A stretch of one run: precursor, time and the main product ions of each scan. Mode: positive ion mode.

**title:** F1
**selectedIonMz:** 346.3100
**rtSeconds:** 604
mz  abundance
109.1134  48.0
115.9819  40.0
116.0537  54.0
120.0789  48.0
127.0785  52.0
133.1025  44.0
177.0997  58.0
223.1454  58.0
291.1555  40.0
296.1694  82.0
306.2039  50.0
307.2169  74.0
318.1343  42.0
329.1787  100.0
$$$$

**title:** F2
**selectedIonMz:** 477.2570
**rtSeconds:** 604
mz  abundance
178.1367  8.7
228.9744  9.4
313.1996  13.6
341.2480  8.7
357.2308  21.7
381.1082  14.0
390.2041  42.3
393.2582  8.7
396.1700  21.0
409.0625  16.8
419.0340  13.6
437.1915  100.0
437.2129  27.9
437.3006  16.4
$$$$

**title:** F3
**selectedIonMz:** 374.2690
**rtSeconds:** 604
mz  abundance
111.0475  19.0
117.0683  29.0
125.0632  33.0
165.0954  47.0
199.1459  27.0
199.1585  32.0
223.1177  21.0
249.1193  30.0
251.1364  41.0
328.1456  63.0
333.2138  19.0
333.2299  18.0
333.2583  100.0
334.2292  29.0
$$$$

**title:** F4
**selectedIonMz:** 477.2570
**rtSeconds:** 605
mz  abundance
206.1955  7.1
235.2085  10.5
259.1244  9.9
296.1980  7.4
313.2162  9.3
350.1728  7.4
357.2315  37.2
396.1152  7.4
417.3086  28.2
419.2697  8.7
431.2713  8.7
437.1871  100.0
437.3146  15.8
460.3392  10.2
$$$$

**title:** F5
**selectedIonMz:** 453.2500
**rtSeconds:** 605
mz  abundance
168.1333  1.1
255.1716  1.6
266.0891  1.2
295.2199  1.2
323.2365  1.1
334.6618  1.3
350.1949  1.3
367.1240  1.4
371.1356  3.7
371.1637  100.0
372.1672  15.5
419.3518  1.1
435.2740  1.2
$$$$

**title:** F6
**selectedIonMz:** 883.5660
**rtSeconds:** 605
mz  abundance
307.0893  2.6
340.1562  3.2
367.2064  3.1
464.1169  2.5
467.3211  2.5
483.6911  2.7
635.3772  2.6
654.4210  6.4
693.0302  2.7
837.2911  2.7
861.2333  2.7
864.6991  2.7
878.6702  8.2
883.5649  100.0
$$$$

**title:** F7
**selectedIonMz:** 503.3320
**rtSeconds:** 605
mz  abundance
135.1170  34.2
141.0724  40.4
334.7985  31.1
335.8098  32.1
379.0947  45.6
380.1229  50.8
381.1053  28.0
381.1202  100.0
422.1537  58.2
433.2250  31.1
437.2009  64.2
462.2494  39.4
462.2629  32.1
463.3165  29.4
$$$$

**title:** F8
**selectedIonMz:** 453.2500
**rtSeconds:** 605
mz  abundance
112.1102  2.0
229.1225  2.1
310.6871  1.8
371.1629  100.0
372.1670  13.6
395.1701  2.0
$$$$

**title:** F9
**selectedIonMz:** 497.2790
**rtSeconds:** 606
mz  abundance
168.1823  47.5
204.1740  25.5
320.2368  27.2
370.1856  61.1
371.1577  87.4
371.3372  28.0
372.1646  48.4
375.2101  39.9
377.2016  37.3
377.2137  100.0
411.2838  30.6
461.3105  27.2
480.4075  77.2
480.4275  33.1
$$$$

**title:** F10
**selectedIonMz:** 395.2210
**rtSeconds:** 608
mz  abundance
91.0525  68.0
141.9646  54.0
151.1500  48.0
168.0614  48.0
179.1021  48.0
237.1259  100.0
262.0885  68.0
267.1185  52.0
267.1577  68.7
267.1693  50.2
313.3385  48.0
351.1852  48.0
355.2383  74.0
364.2349  50.0
$$$$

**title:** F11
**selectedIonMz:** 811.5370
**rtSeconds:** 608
mz  abundance
403.1993  2.5
490.1717  2.4
532.8038  3.2
566.7323  6.4
596.5972  6.8
625.2286  2.8
676.0197  13.2
703.5442  2.3
721.0138  2.3
731.3002  5.9
771.2752  5.6
771.8497  3.4
773.5944  3.3
811.5393  100.0
$$$$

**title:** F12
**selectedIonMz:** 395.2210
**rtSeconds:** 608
mz  abundance
109.1040  50.8
141.9731  72.1
170.1359  36.1
187.1531  75.4
200.1507  67.2
254.8655  37.7
259.1248  52.4
264.9953  55.8
267.1602  41.0
267.1718  75.4
275.1784  62.3
282.0991  36.1
322.1847  100.0
337.1990  36.1
$$$$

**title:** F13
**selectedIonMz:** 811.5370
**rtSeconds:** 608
mz  abundance
261.1823  1.5
333.1100  1.5
443.4403  1.5
489.1856  4.3
557.8379  1.7
616.1402  1.7
670.1265  1.7
685.2582  1.5
728.9438  1.7
743.0657  1.7
767.4397  2.1
771.3052  2.3
773.2315  2.7
811.5372  100.0
$$$$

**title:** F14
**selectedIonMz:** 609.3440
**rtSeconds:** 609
mz  abundance
131.0946  100.0
146.9984  32.8
209.1001  68.7
242.9090  38.8
297.1555  46.3
319.2281  40.3
321.2559  44.8
325.2705  53.7
371.1711  58.2
486.0684  35.8
534.0682  40.3
565.3108  34.3
579.8431  61.2
591.3919  34.3
$$$$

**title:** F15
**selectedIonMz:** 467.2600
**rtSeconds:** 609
mz  abundance
89.0620  25.3
125.0811  29.8
133.0849  43.9
139.0121  25.3
198.9724  79.6
207.0765  25.3
311.0887  24.6
355.0737  38.2
355.0897  33.5
385.8629  30.5
409.2277  26.0
436.7786  55.8
449.2959  25.3
467.2632  100.0
$$$$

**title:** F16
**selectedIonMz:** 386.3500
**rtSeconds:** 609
mz  abundance
135.0633  62.2
197.0892  84.5
225.1071  84.5
226.0850  84.5
248.0914  46.7
286.1865  80.0
301.1917  93.3
304.9039  66.7
305.9026  51.1
327.1595  53.3
345.1264  100.0
345.2371  53.3
347.0461  73.4
368.2670  51.1
$$$$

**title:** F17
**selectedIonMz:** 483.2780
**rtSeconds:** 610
mz  abundance
112.1214  64.3
133.0863  53.6
154.0851  66.1
159.9884  41.1
165.1272  42.8
302.2494  42.8
313.1359  42.8
323.2694  100.0
332.1805  58.9
369.1158  41.1
381.2410  53.6
399.2234  46.4
428.1210  42.8
451.2049  64.3
$$$$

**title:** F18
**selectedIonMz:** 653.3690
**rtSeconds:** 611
mz  abundance
231.1340  22.1
304.2706  35.4
316.0983  22.1
467.2102  22.1
471.1960  23.0
493.0919  26.6
500.9944  22.1
523.0024  43.4
543.2610  24.8
563.6229  32.8
605.4487  29.2
612.3968  100.0
619.3864  63.7
622.4393  25.7
$$$$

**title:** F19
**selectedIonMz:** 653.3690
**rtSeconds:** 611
mz  abundance
156.1068  52.1
175.0374  43.6
209.1301  54.3
239.1474  25.5
242.2213  41.5
254.1831  28.7
418.2719  26.6
444.1961  36.2
465.2746  38.3
467.2100  46.8
561.3811  70.2
613.3455  100.0
615.1010  35.1
635.4204  50.0
$$$$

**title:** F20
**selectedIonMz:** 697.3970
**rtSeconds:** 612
mz  abundance
278.1257  35.9
306.9112  58.5
315.1583  37.7
348.0011  45.3
380.2632  100.0
385.0866  43.4
416.9901  41.5
447.1414  56.6
472.1634  39.6
541.0138  37.7
613.3243  58.5
616.9498  39.6
620.7900  37.7
646.1721  51.0
$$$$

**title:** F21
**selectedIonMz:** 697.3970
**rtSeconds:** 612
mz  abundance
140.0668  9.0
218.1568  14.7
273.9896  7.9
343.2324  7.1
467.2199  10.9
469.1821  6.0
505.2758  6.5
529.1749  8.2
534.2299  6.5
637.3502  7.4
653.2974  6.3
657.1268  6.5
657.4575  6.0
697.4030  100.0
$$$$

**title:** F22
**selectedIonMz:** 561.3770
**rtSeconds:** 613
mz  abundance
169.9728  43.8
171.9739  41.9
174.9622  37.1
210.9208  42.9
210.9325  26.7
254.9124  100.0
259.0822  37.1
305.0351  30.5
355.8800  26.7
367.0335  57.1
376.2370  27.6
397.2320  26.7
461.1847  34.3
520.1859  49.5
$$$$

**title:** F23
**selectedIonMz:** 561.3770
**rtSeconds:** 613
mz  abundance
141.0061  30.9
146.9553  46.4
165.0234  43.3
295.9322  42.3
297.0146  39.2
323.0443  70.9
323.0690  75.4
325.0525  43.3
364.0732  40.2
368.0394  30.9
369.1745  56.7
408.0512  39.2
419.2439  48.4
490.3228  100.0
$$$$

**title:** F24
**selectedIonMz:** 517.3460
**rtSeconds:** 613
mz  abundance
123.0418  61.6
133.0803  51.3
179.1200  76.9
228.0967  56.4
242.1420  51.3
246.9451  51.3
275.1070  79.5
287.1951  59.0
292.2085  69.2
317.2288  53.8
368.2055  56.4
401.2003  56.4
476.1998  53.8
476.2614  100.0
$$$$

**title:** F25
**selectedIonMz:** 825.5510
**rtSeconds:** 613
mz  abundance
233.1752  51.3
396.0184  56.7
398.9702  48.7
534.0593  59.5
652.0319  67.6
723.1425  54.1
726.7696  70.3
769.1664  54.1
772.4940  51.3
775.8653  100.0
781.3376  73.0
781.4271  64.9
788.3441  51.3
791.3550  56.7
$$$$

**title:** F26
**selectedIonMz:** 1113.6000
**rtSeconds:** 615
mz  abundance
448.2240  2.6
484.1896  3.3
694.0972  2.4
829.4495  6.7
882.3713  2.4
888.1187  2.5
893.4847  2.5
926.2408  2.2
941.3067  11.7
977.9357  2.3
1053.1071  3.3
1073.0364  2.6
1073.0613  2.9
1113.5863  100.0
$$$$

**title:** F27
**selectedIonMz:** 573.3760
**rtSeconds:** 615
mz  abundance
133.0799  40.3
166.1266  56.7
247.2101  100.0
348.7743  46.2
359.3051  37.3
368.0478  41.8
373.1740  38.8
398.2244  76.1
426.2038  43.3
427.2347  56.7
447.3064  38.8
491.0944  53.7
493.2295  52.2
515.1877  46.2
$$$$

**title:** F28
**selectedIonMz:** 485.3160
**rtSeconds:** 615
mz  abundance
71.0861  49.0
128.9955  30.6
202.9594  100.0
235.9402  32.7
247.2211  55.1
363.9732  33.7
364.8803  25.5
383.2741  49.0
385.8386  34.7
425.3272  56.1
445.1943  39.2
450.3777  50.0
468.2368  34.7
485.3213  90.6
$$$$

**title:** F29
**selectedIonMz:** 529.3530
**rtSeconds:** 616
mz  abundance
89.0654  6.1
133.0892  21.6
134.0853  5.5
305.2089  6.1
364.1550  29.8
365.1467  100.0
366.1367  10.4
366.1530  16.3
381.0861  6.3
429.3846  6.1
471.2497  7.6
512.3237  7.6
520.3074  5.9
529.3561  32.3
$$$$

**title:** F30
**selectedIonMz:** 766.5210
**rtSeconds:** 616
mz  abundance
133.0888  66.5
165.1013  79.7
177.1166  71.9
266.1924  70.3
272.8740  62.5
279.1716  48.4
291.2385  51.6
335.2587  59.4
495.1933  43.8
628.7382  84.4
707.3539  45.3
708.0842  50.0
724.3807  43.8
750.4946  100.0
$$$$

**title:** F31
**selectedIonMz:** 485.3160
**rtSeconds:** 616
mz  abundance
131.0744  29.6
133.0861  43.4
162.9969  66.1
209.1225  24.7
220.9743  100.0
247.2051  38.5
274.2162  24.7
291.2301  67.1
351.1793  36.5
386.1965  24.7
399.2972  41.5
403.8573  23.7
424.3752  27.7
458.9288  25.7
$$$$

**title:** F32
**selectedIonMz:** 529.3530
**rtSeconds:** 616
mz  abundance
89.0611  30.4
133.0900  13.5
178.9740  21.3
209.1162  20.0
210.0781  15.2
210.0926  13.0
211.0264  17.0
291.2369  56.5
322.8136  15.7
365.1425  84.4
365.1565  77.9
366.1505  67.4
486.2549  15.7
529.3532  100.0
$$$$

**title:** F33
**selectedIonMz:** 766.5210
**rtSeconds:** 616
mz  abundance
87.0478  13.4
133.0827  11.1
177.1122  32.1
265.1588  16.9
291.2249  19.9
299.1843  12.0
597.3870  8.2
650.4456  9.4
654.3456  11.4
687.4843  11.4
727.3235  11.7
749.4927  15.7
749.5252  41.2
766.5261  100.0
$$$$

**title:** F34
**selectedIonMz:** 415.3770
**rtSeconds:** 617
mz  abundance
153.0875  5.1
177.0983  5.5
251.2470  26.5
251.2587  15.1
261.0897  5.1
273.1157  5.3
291.0696  6.5
293.7458  7.0
333.3252  100.0
334.3271  13.1
334.8474  11.6
335.1974  5.7
357.1985  5.3
374.2474  5.7
$$$$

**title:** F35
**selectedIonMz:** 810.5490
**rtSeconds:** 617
mz  abundance
133.0863  19.7
175.0959  55.3
177.1137  78.8
219.1302  20.2
253.1539  17.8
265.1658  18.3
289.1807  15.9
291.2344  21.6
353.2200  24.4
764.3854  22.0
766.3889  15.5
793.5214  57.1
793.5402  100.0
810.5399  75.0
$$$$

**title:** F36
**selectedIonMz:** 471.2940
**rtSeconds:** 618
mz  abundance
98.9926  11.1
171.0154  5.6
343.2104  6.4
343.3309  7.9
349.1698  100.0
350.1700  9.2
367.1926  6.4
371.1563  20.3
372.1714  7.3
373.8211  6.2
390.2001  16.7
401.1576  6.0
431.2731  8.1
431.3430  6.9
$$$$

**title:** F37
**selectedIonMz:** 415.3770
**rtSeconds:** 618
mz  abundance
119.0922  4.6
164.9269  6.8
220.0928  6.8
234.9693  9.4
251.2419  10.7
251.2514  38.0
293.8280  5.5
319.1400  4.8
333.3306  100.0
334.3265  8.1
334.3412  10.4
335.1875  5.5
336.2271  5.0
386.3083  5.0
$$$$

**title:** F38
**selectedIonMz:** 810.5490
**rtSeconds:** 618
mz  abundance
87.0484  33.1
133.0830  45.9
175.0942  30.2
177.1068  54.2
247.2066  25.4
253.1340  25.4
291.2346  50.9
292.2259  22.6
335.2601  35.0
670.2568  25.4
705.2842  20.6
793.5147  52.2
793.5451  72.5
810.5432  100.0
$$$$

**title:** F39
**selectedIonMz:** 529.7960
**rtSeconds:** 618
mz  abundance
133.0851  75.0
169.1405  35.5
353.2227  35.5
363.1710  31.6
365.1362  97.1
365.1533  54.0
366.1471  73.7
366.1586  56.6
371.1552  36.8
390.1205  51.3
422.2565  32.9
489.2279  100.0
507.2871  32.9
508.9437  55.3
$$$$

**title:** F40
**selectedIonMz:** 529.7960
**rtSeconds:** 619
mz  abundance
133.0684  98.5
133.0873  62.7
184.1066  37.3
292.2374  38.8
318.2118  56.7
321.2136  43.3
365.1475  80.6
385.9926  47.7
401.8782  37.3
431.3222  55.2
488.2555  83.5
489.2320  100.0
495.2752  41.8
495.3277  40.3
$$$$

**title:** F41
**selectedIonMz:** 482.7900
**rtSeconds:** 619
mz  abundance
144.0771  61.2
223.1167  30.6
225.1251  30.6
292.2422  29.6
338.8076  32.7
365.3210  28.6
385.1591  26.5
414.1968  41.8
420.7766  42.9
422.2945  61.2
431.3135  25.5
432.0371  26.5
467.6801  73.5
469.8402  100.0
$$$$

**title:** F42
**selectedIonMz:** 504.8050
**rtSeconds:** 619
mz  abundance
122.0648  6.7
144.0812  14.3
153.0293  8.7
381.1167  20.1
383.1180  100.0
387.3511  6.7
389.2198  7.3
424.1453  9.5
424.1638  8.9
465.2856  7.5
465.3042  46.3
469.4247  14.1
479.2593  8.3
492.1970  8.7
$$$$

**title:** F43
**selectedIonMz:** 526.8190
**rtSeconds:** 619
mz  abundance
109.0683  7.9
117.0725  6.9
168.9132  5.8
250.1648  11.7
269.1340  7.7
304.1914  6.5
353.2036  8.8
360.3167  6.9
485.7857  8.5
487.2006  9.2
487.2307  100.0
487.2517  25.1
505.4576  6.5
519.3056  12.7
$$$$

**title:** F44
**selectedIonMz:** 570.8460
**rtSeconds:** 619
mz  abundance
89.0640  46.3
113.1132  44.8
128.1526  100.0
219.1372  38.8
243.1283  61.2
368.2214  89.5
388.2667  46.3
402.3055  44.8
419.2283  62.7
458.3118  64.2
503.2088  46.3
515.7943  47.7
529.3234  76.1
531.1722  50.8
$$$$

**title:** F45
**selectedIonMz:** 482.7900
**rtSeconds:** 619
mz  abundance
90.0643  60.0
103.0393  50.8
118.1002  50.8
122.9814  93.8
171.1041  55.4
205.0943  100.0
208.1214  56.9
310.0889  49.2
388.1443  58.5
390.1967  46.1
399.2544  50.8
437.2273  98.4
441.3024  98.4
443.2346  56.9
$$$$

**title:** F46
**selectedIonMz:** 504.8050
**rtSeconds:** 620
mz  abundance
189.0927  14.4
280.1300  18.5
282.1765  15.9
299.0225  15.9
357.2576  16.2
363.1888  14.0
383.1200  85.7
384.2946  21.4
401.2982  16.6
424.1526  16.2
452.2480  13.7
463.3054  40.6
465.2041  17.0
465.2967  100.0
$$$$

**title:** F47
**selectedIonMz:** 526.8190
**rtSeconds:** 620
mz  abundance
196.1034  3.8
200.8585  3.6
268.0201  5.1
269.1423  6.3
291.2261  3.8
336.2881  4.5
353.9417  5.4
363.2968  3.8
371.1571  3.8
381.7376  3.6
438.7585  5.7
486.2858  4.8
487.2292  100.0
499.2370  3.6
$$$$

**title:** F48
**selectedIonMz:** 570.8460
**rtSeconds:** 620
mz  abundance
85.1023  66.6
119.0867  58.8
144.0797  62.7
147.0638  54.9
203.0213  49.0
232.1244  56.9
248.2180  100.0
282.1732  74.5
319.1101  51.0
456.2798  72.5
485.7547  51.0
516.3132  86.3
516.5229  66.6
530.1884  86.3
$$$$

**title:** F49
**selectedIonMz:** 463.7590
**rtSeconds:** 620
mz  abundance
204.0417  1.4
211.0909  1.6
217.0755  1.4
239.1311  1.6
270.2408  3.1
336.2104  5.7
360.2001  1.6
377.2349  2.9
385.2936  100.0
404.2498  2.0
419.2251  1.6
423.3152  1.5
423.3293  4.3
424.2577  1.8
$$$$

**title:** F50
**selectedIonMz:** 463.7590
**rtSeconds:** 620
mz  abundance
159.1079  5.3
205.0505  3.2
246.1509  2.8
258.7817  2.8
335.9621  2.7
337.1590  5.5
352.1697  3.2
353.2132  5.1
382.1404  2.6
385.2930  100.0
386.7920  2.8
424.4240  2.7
441.7295  2.6
453.2845  3.2
$$$$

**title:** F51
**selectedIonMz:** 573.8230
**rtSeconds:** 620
mz  abundance
107.9704  71.1
129.0470  51.1
167.1215  64.4
176.1061  60.0
191.1191  46.7
216.9261  64.4
260.1632  44.5
279.2089  100.0
366.1982  46.7
439.1000  51.1
449.2930  53.3
487.1998  53.3
530.4473  53.3
549.4526  68.9
$$$$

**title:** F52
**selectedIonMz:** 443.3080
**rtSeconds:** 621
mz  abundance
72.0422  54.1
101.0562  97.9
174.0188  54.1
174.0692  100.0
229.9327  50.0
273.7863  50.0
337.2136  70.8
344.0274  72.9
361.8427  60.4
362.8450  66.6
365.1562  56.2
370.2416  56.2
399.2906  47.9
426.3089  58.3
$$$$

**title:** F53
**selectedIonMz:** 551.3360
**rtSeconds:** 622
mz  abundance
95.0874  39.4
206.9954  37.7
249.1199  45.9
261.1289  60.6
307.2546  63.9
315.1866  37.7
323.0859  50.8
365.1519  100.0
427.2895  73.7
434.3000  44.3
437.3681  39.4
459.2448  37.7
464.9968  39.4
515.1625  55.8
$$$$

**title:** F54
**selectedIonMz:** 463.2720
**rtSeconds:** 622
mz  abundance
101.0668  65.2
121.1027  39.1
184.0769  50.7
223.0724  34.8
227.1863  37.7
240.1718  50.7
301.0947  47.8
303.1925  80.4
303.2029  33.9
341.2138  100.0
382.1195  72.5
419.2299  46.4
423.1760  34.8
463.2654  97.1
$$$$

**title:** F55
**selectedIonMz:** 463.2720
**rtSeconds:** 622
mz  abundance
112.1173  20.4
125.1338  22.1
165.0948  20.4
189.0599  22.1
295.0982  21.3
303.1996  44.3
317.0309  25.7
329.1747  30.1
351.1627  26.6
363.2496  25.7
385.2865  21.3
385.3003  26.6
403.2896  29.2
463.2708  100.0
$$$$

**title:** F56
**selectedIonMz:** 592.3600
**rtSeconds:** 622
mz  abundance
149.0997  38.2
174.0681  100.0
208.1317  43.6
362.1431  41.8
365.0193  38.2
417.2371  43.6
434.0825  45.4
451.1486  38.2
484.0476  43.6
529.3129  38.2
532.2628  61.8
534.3818  47.3
574.5078  69.1
577.3571  40.0
$$$$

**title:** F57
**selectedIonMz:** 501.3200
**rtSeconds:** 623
mz  abundance
129.0679  17.7
199.1479  19.1
273.1101  21.9
296.1859  61.5
333.1660  17.7
364.2282  17.0
370.1581  14.8
389.1983  25.4
394.1247  15.5
409.2771  24.7
437.2440  26.9
440.3153  24.7
454.2524  15.5
501.3125  100.0
$$$$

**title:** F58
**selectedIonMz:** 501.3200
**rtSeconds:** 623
mz  abundance
112.1135  100.0
112.1272  74.3
121.0719  29.5
140.0721  92.3
209.1252  29.5
245.1818  32.0
255.1601  37.2
299.8399  39.7
379.1619  62.8
379.1854  87.1
407.2263  48.7
417.2599  42.3
443.3465  50.0
455.1697  30.8
$$$$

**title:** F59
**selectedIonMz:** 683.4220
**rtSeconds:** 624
mz  abundance
81.0327  2.6
157.1277  12.5
160.0759  2.7
203.1640  2.8
210.0886  3.0
355.0716  2.8
367.1757  2.7
399.2234  5.2
497.2387  3.4
599.1652  3.5
622.3698  4.1
647.0217  2.9
668.7669  5.7
683.4288  100.0
$$$$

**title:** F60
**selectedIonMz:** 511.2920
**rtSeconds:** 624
mz  abundance
133.0850  36.2
173.1155  28.9
182.0838  100.0
196.1086  64.5
257.0710  32.5
304.9449  37.4
325.1407  32.5
329.2417  36.2
344.1183  39.8
385.1855  30.1
468.4420  32.5
471.3357  38.6
474.3376  34.9
502.7707  85.6
$$$$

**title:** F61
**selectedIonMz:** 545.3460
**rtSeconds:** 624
mz  abundance
159.1178  53.2
273.2428  100.0
291.2335  35.0
363.2015  44.2
402.2848  37.6
417.1876  55.8
419.2303  31.2
427.9302  32.5
434.1983  42.9
458.4161  40.2
496.3443  46.7
501.1426  32.5
501.3833  41.5
505.2273  88.3
$$$$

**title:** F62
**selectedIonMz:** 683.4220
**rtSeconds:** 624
mz  abundance
313.2731  30.9
479.1615  23.4
483.2938  22.2
507.2917  100.0
544.3249  29.6
553.8257  23.4
565.3216  24.7
597.3749  27.2
604.4346  23.4
608.6960  69.1
637.0457  40.7
638.4300  23.4
$$$$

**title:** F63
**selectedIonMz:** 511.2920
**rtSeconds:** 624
mz  abundance
89.0695  21.3
133.0870  100.0
160.9614  17.7
198.0638  14.9
226.1852  31.2
259.9894  21.3
290.9557  36.9
310.2179  14.9
371.1638  18.4
389.1720  27.7
423.1046  17.0
494.3146  18.4
494.3864  28.4
494.4243  24.8
$$$$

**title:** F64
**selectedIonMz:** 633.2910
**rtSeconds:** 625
mz  abundance
85.1016  60.0
89.0634  60.0
165.0930  57.5
193.1321  50.0
285.1715  62.5
396.9425  50.0
515.2265  62.5
552.0345  52.5
556.2554  60.0
569.7963  100.0
579.4302  65.0
587.0541  75.0
597.0886  67.5
617.4235  60.0
$$$$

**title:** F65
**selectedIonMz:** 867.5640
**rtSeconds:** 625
mz  abundance
176.0337  4.9
493.9131  8.6
581.2579  10.7
629.9548  4.3
649.3259  4.3
697.5662  4.9
702.9284  7.7
707.3528  4.5
787.3689  4.1
796.1771  4.5
810.8295  4.5
837.5158  5.8
859.5099  4.1
867.5645  100.0
$$$$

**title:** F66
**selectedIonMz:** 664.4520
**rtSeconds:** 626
mz  abundance
113.0573  41.2
223.1416  100.0
263.0880  49.0
325.8516  54.9
326.2738  41.2
475.2390  41.2
553.0642  47.0
578.7616  49.0
585.3052  47.0
621.3951  62.7
629.4138  41.2
636.5327  56.9
642.4133  58.8
656.4252  52.9
$$$$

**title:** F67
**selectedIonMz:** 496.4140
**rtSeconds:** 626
mz  abundance
125.0514  34.4
134.1077  50.9
219.0965  57.7
236.1233  37.1
282.1958  38.5
323.3519  34.4
354.3433  39.9
371.1593  49.4
374.1818  34.4
415.3614  34.4
436.4175  100.0
436.4267  41.2
439.0445  38.5
460.3047  64.6
$$$$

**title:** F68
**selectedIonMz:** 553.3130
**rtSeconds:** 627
mz  abundance
155.0067  100.0
195.8641  28.9
226.2195  34.2
241.0283  32.9
297.1618  46.1
299.1331  27.6
336.2232  39.5
338.0898  32.9
369.2388  31.6
446.1966  77.6
473.0759  35.5
482.7406  48.7
495.1480  32.9
512.1832  27.6
$$$$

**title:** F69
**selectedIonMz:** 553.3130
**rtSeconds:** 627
mz  abundance
71.0840  48.5
89.0605  60.3
112.1211  44.1
118.9702  38.2
133.0897  100.0
184.0930  30.9
241.1560  33.8
303.8920  29.4
311.2931  36.8
340.3233  32.3
347.2141  63.2
372.3619  32.3
432.2622  32.3
513.3130  35.3
$$$$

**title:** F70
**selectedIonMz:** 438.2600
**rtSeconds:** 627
mz  abundance
55.0589  65.7
69.0686  65.7
89.0582  57.2
97.9655  60.0
133.0862  57.2
134.0908  68.6
221.1221  100.0
223.9757  57.2
243.1756  60.0
295.1266  57.2
337.2143  91.4
371.1705  60.0
392.2214  88.6
398.2863  97.1
$$$$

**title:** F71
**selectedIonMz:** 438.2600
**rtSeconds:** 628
mz  abundance
57.0716  56.0
111.1197  48.0
133.0803  80.0
166.9780  40.0
191.1791  48.0
208.1261  40.0
210.1491  48.0
211.0700  76.0
211.0999  48.0
216.0321  76.0
251.1693  40.0
354.1732  74.0
357.1413  100.0
367.2519  62.0
$$$$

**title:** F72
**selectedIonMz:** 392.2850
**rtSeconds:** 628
mz  abundance
95.0878  6.9
136.0724  8.1
162.0565  7.5
166.1221  8.4
169.0194  7.5
174.9113  10.8
179.1183  7.5
236.0993  9.9
236.1747  10.2
264.8737  8.1
276.1942  100.0
327.2873  6.9
333.8261  7.2
384.8699  7.5
$$$$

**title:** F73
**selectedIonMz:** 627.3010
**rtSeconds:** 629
mz  abundance
89.0596  7.8
177.1087  7.5
210.0799  8.7
223.1411  9.0
319.2254  7.5
350.9492  9.3
424.9536  14.3
459.2753  8.1
528.7595  9.3
537.1777  10.2
568.2740  8.1
570.3575  9.3
618.2499  9.0
627.3028  100.0
$$$$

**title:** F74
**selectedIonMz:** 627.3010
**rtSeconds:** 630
mz  abundance
89.0531  58.2
219.0162  49.3
238.1220  44.8
279.1460  49.3
323.2297  38.8
335.2041  31.3
340.0741  43.3
427.0673  35.8
540.8492  32.8
543.2385  80.6
567.3563  34.3
593.9006  100.0
613.6923  64.2
616.6362  35.8
$$$$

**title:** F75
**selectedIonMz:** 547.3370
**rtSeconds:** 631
mz  abundance
165.1293  50.0
205.9857  84.6
265.1420  57.7
277.0807  59.6
372.7578  51.9
376.3191  100.0
455.9613  48.1
464.9832  61.5
465.1927  48.1
466.2144  63.5
487.2685  48.1
490.0674  50.0
503.8981  51.9
530.8732  53.9
$$$$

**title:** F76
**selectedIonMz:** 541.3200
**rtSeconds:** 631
mz  abundance
116.9553  49.1
170.0126  43.9
172.1059  38.6
177.1159  57.9
393.2852  78.9
442.1479  45.6
442.7946  50.9
443.2175  52.6
460.9401  68.4
461.0911  38.6
461.2708  43.9
463.2646  100.0
481.1783  42.1
496.2374  40.4
$$$$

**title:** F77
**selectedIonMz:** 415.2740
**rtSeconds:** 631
mz  abundance
119.0816  61.1
131.0466  25.6
184.8842  25.6
218.0492  26.9
251.8359  26.9
260.8390  26.9
285.1034  28.1
317.1582  37.8
334.8435  37.8
371.2197  41.5
374.2041  35.4
375.1249  39.1
380.2269  40.3
415.2722  100.0
$$$$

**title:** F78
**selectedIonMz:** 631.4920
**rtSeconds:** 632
mz  abundance
252.1280  45.4
313.2812  79.5
335.8479  45.4
380.2744  63.6
384.2466  50.0
394.9841  56.8
444.9489  61.3
505.7227  50.0
524.3557  86.3
531.0888  56.8
591.1831  100.0
598.8870  75.0
599.3069  61.3
614.4131  50.0
$$$$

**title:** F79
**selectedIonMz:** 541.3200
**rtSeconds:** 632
mz  abundance
64.9830  84.2
90.0680  48.7
118.9642  52.6
138.0942  32.9
191.0013  42.1
249.1518  34.2
252.1798  55.3
271.1026  31.6
290.2183  51.3
377.1846  71.1
455.3067  42.1
463.2618  32.9
501.2899  100.0
524.4198  35.5
$$$$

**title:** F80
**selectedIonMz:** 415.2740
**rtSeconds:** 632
mz  abundance
181.0467  57.5
182.0331  60.0
185.1337  60.0
247.9894  65.0
253.8241  57.5
334.8371  100.0
334.9688  60.0
370.3110  77.5
371.2478  70.0
374.2132  77.5
374.2668  62.5
375.1857  76.2
379.1639  92.5
399.2685  60.0
$$$$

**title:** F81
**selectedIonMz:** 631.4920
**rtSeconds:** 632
mz  abundance
232.9973  26.8
263.1195  35.4
336.9861  42.7
392.9600  25.6
460.0589  42.7
473.7245  40.3
503.4482  100.0
516.9794  31.7
520.4124  31.7
545.2755  54.9
587.4040  28.1
591.3716  29.3
604.4546  26.8
614.2914  50.0
$$$$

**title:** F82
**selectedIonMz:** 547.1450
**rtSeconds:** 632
mz  abundance
151.0896  93.1
249.1506  59.1
275.1422  56.8
278.0505  50.0
335.1907  100.0
348.2018  72.7
424.8242  65.9
463.1598  77.3
467.2570  63.6
502.4497  77.3
505.9286  86.3
507.3213  81.8
524.3082  54.5
525.7952  54.5
$$$$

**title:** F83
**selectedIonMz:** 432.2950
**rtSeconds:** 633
mz  abundance
145.0247  43.8
155.1049  35.9
177.1700  48.4
209.1034  35.9
216.9249  51.6
223.0748  37.5
263.0324  39.1
290.2082  42.2
319.1618  56.2
327.1709  100.0
348.1794  39.1
351.2940  42.2
391.1925  42.2
392.1583  43.8
$$$$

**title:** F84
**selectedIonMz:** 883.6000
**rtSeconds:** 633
mz  abundance
117.0935  3.2
430.1833  6.8
477.4962  4.9
529.0118  4.2
581.2356  4.0
597.8169  3.4
669.2148  3.4
690.6423  5.0
760.7074  5.3
800.9711  4.2
801.8926  3.4
811.7411  5.7
875.9155  4.5
883.5893  100.0
$$$$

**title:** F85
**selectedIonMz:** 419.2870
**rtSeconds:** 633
mz  abundance
91.0503  27.5
106.0671  23.9
131.0861  33.4
134.0091  23.9
203.1817  25.1
208.1038  28.6
303.2349  39.4
347.2194  25.1
357.3211  41.8
378.2480  25.1
379.2196  25.1
379.2445  54.9
391.2297  43.0
401.3008  100.0
$$$$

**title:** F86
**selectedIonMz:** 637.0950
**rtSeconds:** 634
mz  abundance
231.0695  71.7
263.1852  76.1
295.1773  56.5
339.2430  50.0
382.1548  47.8
399.1913  58.7
410.2396  65.2
442.9194  65.2
484.5853  52.2
569.3726  54.4
597.3630  100.0
608.6918  52.2
615.3857  65.2
619.1038  86.9
$$$$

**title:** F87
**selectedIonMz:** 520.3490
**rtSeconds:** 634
mz  abundance
97.1028  66.1
178.1357  39.3
208.8826  44.6
223.0733  100.0
252.1314  50.0
288.1453  57.1
316.1615  39.3
336.0499  42.9
357.1030  44.6
357.2129  37.5
406.2037  67.8
464.2080  39.3
480.2830  50.0
511.5698  41.1
$$$$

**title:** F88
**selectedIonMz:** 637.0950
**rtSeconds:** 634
mz  abundance
126.0541  70.3
152.1221  89.2
232.0786  54.1
304.1991  89.2
332.1621  81.1
343.0138  81.1
347.7006  59.4
501.3627  59.4
515.0664  62.2
519.3372  94.6
600.5134  78.4
602.2688  56.8
605.0455  56.8
615.8939  100.0
$$$$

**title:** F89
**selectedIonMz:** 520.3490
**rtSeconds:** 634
mz  abundance
82.9431  51.3
134.1004  53.9
164.9192  51.3
229.9980  61.6
243.0829  51.3
265.2000  59.0
265.2499  61.6
281.0605  64.1
303.0641  56.4
359.2783  89.8
392.1687  64.1
434.4615  100.0
437.8540  79.5
479.2770  53.9
$$$$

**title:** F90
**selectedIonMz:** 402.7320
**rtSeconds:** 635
mz  abundance
131.0763  29.6
134.0736  36.6
142.9743  36.6
151.9989  52.1
259.1161  33.8
275.2229  33.8
282.1516  60.5
321.2230  53.5
323.2127  98.6
328.2690  47.9
344.2926  32.4
345.1792  54.9
345.2412  63.4
363.2954  100.0
$$$$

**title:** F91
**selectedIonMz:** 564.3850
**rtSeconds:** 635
mz  abundance
131.0747  23.2
178.1339  37.5
265.0890  70.6
266.1161  76.1
285.3098  27.6
305.9154  39.7
367.1962  23.2
406.1476  23.2
423.4144  33.1
441.8050  100.0
442.8009  29.8
442.8306  66.9
515.3679  32.0
525.3480  26.5
$$$$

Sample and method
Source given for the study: cover crops
Preparation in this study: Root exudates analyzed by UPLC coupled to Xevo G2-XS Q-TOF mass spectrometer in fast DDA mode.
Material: root exudate
Project: CoverCrop RootExudates LCMS/MS DDA
